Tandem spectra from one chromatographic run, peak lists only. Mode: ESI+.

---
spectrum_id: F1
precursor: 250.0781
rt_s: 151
mz: [107.047,113.058,115.052,123.077,137.060,144.982,149.095,169.071,185.033,185.117,189.087,191.073,193.063,195.093,197.145,213.116,215.137,217.142,219.018,219.106,231.121,233.160]
i: [67.2,47.9,48.6,44.3,46.4,49.3,47.2,45.7,55.0,85.0,47.9,51.4,90.7,46.4,45.0,46.4,70.7,45.7,57.9,77.8,100.0,50.7]

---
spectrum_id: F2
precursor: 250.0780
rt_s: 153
mz: [97.887,105.067,107.048,114.896,121.120,131.084,157.090,167.107,175.095,184.065,188.082,191.036,193.064,195.101,213.110,215.058,218.098,228.056,231.054,231.124,233.086,250.080]
i: [27.2,34.6,50.6,27.6,33.9,44.4,48.2,48.6,100.0,30.0,40.1,25.7,46.3,38.9,99.2,30.0,30.3,27.6,28.4,87.2,26.9,55.7]

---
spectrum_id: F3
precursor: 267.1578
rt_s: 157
mz: [93.069,94.070,99.044,101.057,119.089,119.956,142.131,151.076,172.085,179.110,189.089,191.101,196.078,231.125,232.155,249.111,249.148,249.190,250.041,250.111,251.133,267.157]
i: [14.9,13.4,19.5,12.7,13.0,13.6,14.2,18.7,12.7,13.2,20.2,15.5,15.9,36.9,21.0,37.6,15.5,23.4,14.9,13.0,18.5,100.0]

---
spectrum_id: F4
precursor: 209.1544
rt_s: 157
mz: [99.044,101.059,103.935,105.034,125.123,127.071,133.103,143.098,149.061,149.100,151.112,153.094,159.080,163.147,168.041,169.123,173.113,176.040,181.085,181.109,191.141,209.152]
i: [49.7,21.4,18.7,53.2,22.8,18.7,46.5,22.8,100.0,35.7,27.5,20.2,19.9,21.4,20.8,19.3,18.4,17.8,17.5,31.9,35.7,56.2]

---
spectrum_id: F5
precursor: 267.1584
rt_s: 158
mz: [85.101,99.046,101.081,109.076,139.118,163.127,167.099,175.017,177.123,187.075,209.116,233.129,235.263,241.008,244.064,246.758,249.111,249.143,250.224,251.124,251.169,267.156]
i: [16.7,23.1,15.9,14.1,18.6,14.3,21.6,23.5,14.3,15.7,14.5,19.2,14.3,16.3,14.7,19.2,24.7,21.8,14.7,15.9,14.7,100.0]

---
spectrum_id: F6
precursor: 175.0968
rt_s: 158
mz: [95.087,111.082,116.043,116.981,119.098,121.067,125.007,129.049,129.119,131.113,132.084,139.072,141.093,154.893,156.180,157.084,158.009,158.087,158.832,159.103,163.059,175.096]
i: [43.8,61.4,40.3,27.8,43.2,36.4,11.4,19.9,34.7,63.1,29.0,49.4,43.8,33.5,32.4,100.0,30.1,28.4,19.3,57.4,40.3,80.7]

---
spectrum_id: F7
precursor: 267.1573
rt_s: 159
mz: [95.083,107.081,109.065,125.094,149.099,156.165,161.095,163.117,173.094,175.116,176.114,191.110,197.101,209.117,221.073,222.108,231.130,239.089,246.118,249.110,249.143,267.155]
i: [18.7,29.0,18.2,20.3,23.2,20.3,33.0,18.2,21.1,18.7,19.3,24.8,18.2,17.7,22.2,23.2,57.3,20.6,19.0,49.3,46.4,100.0]

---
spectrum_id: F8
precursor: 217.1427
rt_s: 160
mz: [86.063,93.071,97.101,106.851,107.090,111.079,122.108,129.071,135.075,143.088,153.087,162.103,181.081,183.102,185.068,186.238,187.056,199.094,199.137,201.107,210.110,217.141]
i: [56.9,52.1,50.4,52.8,58.5,47.1,54.5,50.4,99.2,63.4,64.2,52.8,49.6,48.8,54.5,54.5,61.0,79.7,65.9,87.0,62.6,100.0]

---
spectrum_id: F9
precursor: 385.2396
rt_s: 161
mz: [95.084,100.080,103.074,114.056,133.087,147.104,163.079,177.113,191.132,207.089,209.091,212.086,218.130,291.044,294.261,305.205,347.162,365.181,369.207,383.158,383.198,385.240]
i: [32.6,31.2,59.6,28.4,66.1,34.9,51.9,58.3,30.7,29.3,31.6,56.4,31.2,33.9,28.9,30.3,28.4,36.2,56.4,47.7,74.8,100.0]

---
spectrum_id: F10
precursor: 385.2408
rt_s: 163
mz: [84.044,89.059,89.082,99.041,103.076,109.080,123.079,133.084,135.062,147.101,164.073,168.103,177.114,178.120,187.075,203.149,205.143,292.148,324.119,383.160,383.206,385.240]
i: [26.5,43.5,26.5,30.4,94.6,30.0,36.9,100.0,26.9,46.5,26.9,26.9,67.7,51.2,27.3,27.3,26.1,26.9,30.0,26.5,41.5,99.2]

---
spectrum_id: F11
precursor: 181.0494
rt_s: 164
mz: [97.071,101.025,105.032,105.065,111.076,116.035,119.091,121.115,122.058,123.046,123.081,125.059,135.119,140.143,150.062,153.139,163.034,163.818,165.088,170.992,171.041,181.049]
i: [11.6,13.2,9.5,11.0,12.6,12.4,12.6,13.8,12.8,10.3,10.5,14.0,11.8,11.2,13.0,11.2,11.4,12.8,12.0,10.7,16.2,100.0]

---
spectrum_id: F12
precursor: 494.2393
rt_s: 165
mz: [127.038,142.093,152.046,180.081,181.048,181.071,191.027,211.074,223.057,253.115,253.140,279.138,280.145,280.173,297.149,298.153,313.092,315.165,316.168,323.135,337.094,436.211]
i: [22.1,21.1,20.8,39.9,37.8,39.0,20.8,66.7,20.8,20.8,23.3,93.1,36.5,21.1,100.0,33.2,29.9,42.9,30.5,32.3,35.4,30.8]

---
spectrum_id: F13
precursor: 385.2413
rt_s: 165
mz: [89.056,95.061,99.042,102.095,109.030,114.094,131.052,133.091,144.148,146.114,163.077,177.112,221.143,225.072,254.151,255.147,323.196,347.029,355.115,360.688,383.209,385.238]
i: [38.8,36.5,47.7,38.8,38.8,40.6,47.7,41.2,46.5,39.4,96.5,38.2,44.7,37.1,100.0,38.2,41.2,37.1,40.0,45.9,40.0,77.1]

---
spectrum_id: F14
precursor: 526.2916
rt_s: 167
mz: [139.079,151.034,167.072,181.049,183.105,185.078,192.178,227.066,232.080,264.161,267.162,275.000,304.116,313.096,314.101,325.086,325.208,412.166,436.147,458.182,469.249,526.292]
i: [18.2,20.4,19.5,37.8,14.8,16.5,14.6,14.4,14.2,16.3,19.1,15.7,17.8,26.8,17.8,19.5,13.9,14.4,14.6,14.6,16.5,100.0]

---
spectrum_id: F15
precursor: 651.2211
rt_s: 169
mz: [149.063,249.088,249.113,251.119,254.138,279.139,307.150,308.167,309.138,313.119,330.181,337.104,337.169,338.108,352.164,365.124,367.180,391.179,407.192,424.195,487.136,513.231]
i: [5.8,4.3,8.3,4.4,4.5,4.2,11.2,5.4,4.5,4.2,4.2,100.0,5.3,15.0,4.9,4.9,6.4,5.2,5.0,5.9,4.8,4.2]

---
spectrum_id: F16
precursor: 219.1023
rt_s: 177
mz: [105.037,119.076,140.982,159.078,160.054,161.097,173.004,174.064,179.007,183.103,183.140,188.063,188.085,189.089,190.089,196.055,201.091,201.145,207.075,208.064,208.089,219.100]
i: [22.5,11.1,12.5,10.7,11.8,10.3,10.7,15.3,10.7,10.7,14.3,10.7,10.5,17.7,10.3,15.3,19.1,11.6,11.4,12.8,14.4,100.0]

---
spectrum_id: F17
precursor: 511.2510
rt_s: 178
mz: [140.045,141.050,151.040,179.071,181.050,182.053,199.058,203.108,231.095,237.103,241.070,247.091,263.149,267.155,277.113,295.084,296.127,313.099,337.108,343.099,473.242,511.252]
i: [4.1,3.7,4.6,5.3,100.0,9.5,8.2,3.3,3.0,3.7,3.1,3.5,3.6,5.1,3.2,3.6,3.7,3.5,3.3,11.0,3.1,29.3]

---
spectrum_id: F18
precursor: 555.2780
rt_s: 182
mz: [103.059,149.059,160.079,167.084,169.084,175.075,181.049,183.075,229.071,233.084,287.164,365.136,365.192,366.141,391.175,418.201,455.764,458.233,465.479,552.179,553.270,555.277]
i: [4.6,4.9,4.7,4.6,4.9,4.6,9.9,4.7,4.6,4.6,5.0,14.5,6.2,4.9,4.7,5.0,5.1,5.2,4.9,4.8,5.0,100.0]

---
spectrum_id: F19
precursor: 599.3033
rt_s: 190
mz: [128.089,163.081,205.084,220.078,225.072,227.114,235.095,241.073,251.084,265.109,325.205,337.099,337.128,338.095,338.118,383.150,401.176,419.165,583.225,589.564,597.313,599.306]
i: [14.9,15.1,45.4,14.9,17.5,16.5,21.0,17.1,16.3,37.9,17.1,20.6,21.4,17.1,21.8,15.5,18.3,18.5,17.1,17.7,21.2,100.0]

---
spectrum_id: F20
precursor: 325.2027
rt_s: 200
mz: [89.058,95.085,100.082,102.069,103.075,118.087,125.101,133.087,134.091,135.082,143.105,145.100,147.100,155.100,163.112,167.109,175.146,309.208,316.202,323.151,323.175,325.202]
i: [50.0,52.8,52.8,46.0,100.0,44.9,56.2,84.1,68.2,44.3,82.4,50.6,81.2,73.9,59.7,75.6,52.8,54.5,48.9,60.8,50.0,61.4]

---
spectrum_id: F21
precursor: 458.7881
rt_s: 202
mz: [89.060,113.117,124.082,125.096,131.073,133.086,155.097,166.092,175.098,177.112,188.100,193.124,195.104,199.127,221.139,233.077,243.150,249.152,265.172,309.189,310.192,450.783]
i: [46.9,8.3,22.7,7.9,9.4,100.0,8.1,12.2,10.6,41.4,16.3,7.9,9.1,16.3,30.2,17.1,9.4,13.8,12.5,9.2,12.5,22.2]

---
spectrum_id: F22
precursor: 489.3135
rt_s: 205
mz: [89.060,99.045,102.064,124.081,133.086,134.089,177.113,199.126,221.138,243.154,254.138,262.123,472.294,472.782,473.298,480.797,481.300,481.797,481.822,483.284,483.784,489.314]
i: [49.3,15.3,14.6,14.3,100.0,11.9,60.4,14.2,21.3,12.3,13.7,15.2,33.7,15.4,12.7,39.8,19.4,11.8,12.7,17.9,12.1,30.3]

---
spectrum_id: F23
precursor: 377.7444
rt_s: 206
mz: [87.047,89.060,102.071,103.075,104.078,133.086,147.102,154.056,155.101,173.099,176.162,177.112,195.071,199.122,217.156,221.136,235.151,243.154,243.183,253.163,351.204,369.219]
i: [15.1,54.5,16.0,100.0,17.1,64.6,19.1,13.8,45.3,14.9,14.2,71.3,16.4,16.5,15.5,42.6,21.6,29.1,13.8,23.3,28.7,16.2]

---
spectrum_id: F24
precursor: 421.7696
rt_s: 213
mz: [89.060,102.068,103.075,109.067,124.086,125.095,133.088,147.100,148.105,151.084,177.112,184.126,199.126,217.143,221.138,239.137,243.149,245.133,309.186,341.224,413.754,419.243]
i: [89.3,15.9,91.0,14.5,19.7,19.5,100.0,56.9,17.0,16.2,78.8,14.7,21.0,16.4,36.9,21.0,22.5,16.7,21.4,20.5,31.7,29.4]

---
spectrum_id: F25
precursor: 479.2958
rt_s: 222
mz: [89.060,103.043,103.076,107.050,117.089,133.086,137.056,140.095,147.101,155.098,177.112,184.120,189.122,206.128,221.136,228.145,243.151,265.173,283.168,284.172,461.231,477.290]
i: [59.0,26.9,81.7,47.2,30.8,100.0,20.7,26.4,55.1,27.7,66.8,22.3,28.2,21.6,37.7,24.2,21.1,22.9,62.8,23.4,20.3,21.6]

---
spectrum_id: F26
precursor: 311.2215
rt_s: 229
mz: [95.054,99.077,127.077,127.112,150.065,155.107,165.129,171.075,171.130,175.150,193.163,203.141,209.123,211.174,212.179,217.077,275.194,293.212,294.217,295.194,309.178,309.224]
i: [34.3,62.5,71.8,48.1,52.8,80.1,60.2,34.3,42.6,34.3,49.1,54.2,78.2,41.7,57.4,36.1,96.3,100.0,43.1,78.7,35.6,56.9]

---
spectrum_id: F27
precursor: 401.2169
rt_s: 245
mz: [97.102,99.043,111.089,119.052,157.093,172.125,189.106,192.079,203.112,203.133,213.116,221.076,227.128,276.734,283.158,298.169,329.211,365.234,367.256,385.210,399.233,401.218]
i: [33.0,53.5,33.5,33.0,43.5,33.5,33.5,39.5,34.0,36.0,34.0,33.5,46.5,37.0,54.0,34.0,34.0,50.0,33.5,50.0,66.5,100.0]

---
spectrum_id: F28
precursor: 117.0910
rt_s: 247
mz: [86.871,99.947,101.059]
i: [92.3,100.0,67.3]

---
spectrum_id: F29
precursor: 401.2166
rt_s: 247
mz: [97.099,117.093,125.091,137.098,165.096,167.107,171.102,182.124,190.997,197.128,208.072,214.114,223.144,227.129,233.111,270.126,300.149,345.228,383.190,383.244,385.221,401.217]
i: [19.6,15.7,25.6,14.8,14.2,13.1,17.0,13.5,13.5,26.0,17.5,15.1,15.5,24.5,15.9,16.2,13.3,15.7,14.8,14.6,17.7,100.0]

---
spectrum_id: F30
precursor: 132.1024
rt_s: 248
mz: [86.095,87.098,91.050,111.027,113.063,127.009,132.101]
i: [46.6,13.8,12.1,17.9,11.8,19.0,100.0]

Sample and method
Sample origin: Homo sapiens
Acquired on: maXis
Preparation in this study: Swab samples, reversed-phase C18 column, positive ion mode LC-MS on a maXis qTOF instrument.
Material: skin swab, head
Method: C18 column, positive mode, maXis
Project: Surferbiome Morocco
Accession: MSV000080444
